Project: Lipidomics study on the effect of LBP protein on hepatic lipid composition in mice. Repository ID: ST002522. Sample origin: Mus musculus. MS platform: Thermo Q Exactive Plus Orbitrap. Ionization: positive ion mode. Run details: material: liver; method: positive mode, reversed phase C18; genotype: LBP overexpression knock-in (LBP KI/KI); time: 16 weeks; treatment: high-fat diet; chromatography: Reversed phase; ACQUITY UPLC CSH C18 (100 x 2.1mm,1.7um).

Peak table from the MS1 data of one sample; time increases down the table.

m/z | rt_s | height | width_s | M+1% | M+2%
931.8552 | 1146 | 1.5e5 | 10 | - | -
640.5546 | 1146 | 1.1e5 | 106 | - | -
944.8680 | 1146 | 1.0e5 | 22 | - | -
270.0440 | 1146 | 9.2e4 | 84 | - | -
505.3948 | 1146 | 8.6e4 | 35 | - | -
243.0205 | 1148 | 2.7e5 | 103 | - | -
311.1276 | 1149 | 3.4e5 | 109 | - | -
225.1860 | 1149 | 9.3e4 | 101 | - | -
221.1911 | 1152 | 8.2e4 | 82 | - | -
303.1305 | 1153 | 2.2e5 | 95 | - | -
924.8907 | 1153 | 1.3e5 | 74 | - | -
483.4107 | 1154 | 8.9e4 | 66 | - | -
225.2103 | 1156 | 2.1e5 | 114 | - | -
268.1999 | 1157 | 1.0e5 | 106 | - | -
301.5486 | 1157 | 1.0e5 | 14 | - | -
216.0691 | 1157 | 9.0e4 | 75 | - | -
404.3026 | 1159 | 8.2e4 | 64 | - | -
924.8042 | 1160 | 1.8e5 | 10 | - | -
922.7904 | 1160 | 1.5e5 | 10 | - | -
339.2542 | 1160 | 7.8e4 | 57 | - | -
874.7391 | 1164 | 1.2e5 | 92 | - | -
688.5947 | 1164 | 7.9e4 | 26 | - | -
897.7312 | 1164 | 7.7e4 | 11 | - | -
345.8990 | 1165 | 1.3e5 | 106 | - | -
256.2363 | 1165 | 7.9e4 | 57 | - | -
229.1094 | 1167 | 1.8e5 | 117 | - | -
490.3763 | 1167 | 1.7e5 | 118 | - | -
656.5858 | 1167 | 1.3e5 | 116 | - | -
393.1020 | 1167 | 1.2e5 | 100 | - | -
290.2702 | 1167 | 9.2e4 | 78 | - | -
277.9114 | 1170 | 2.0e5 | 117 | - | -
866.7829 | 1171 | 1.5e6 | 6 | 58 | 19
871.7401 | 1171 | 9.2e5 | 6 | 47 | -
316.2495 | 1171 | 9.2e4 | 96 | - | -
235.1339 | 1171 | 8.0e4 | 49 | - | -
894.8137 | 1173 | 1.8e6 | 6 | 59 | 19
900.7698 | 1173 | 5.6e5 | 6 | 32 | -
331.1618 | 1173 | 5.4e5 | 107 | - | -
936.8535 | 1173 | 4.1e5 | 6 | - | -
922.8414 | 1173 | 3.6e5 | 6 | 72 | -
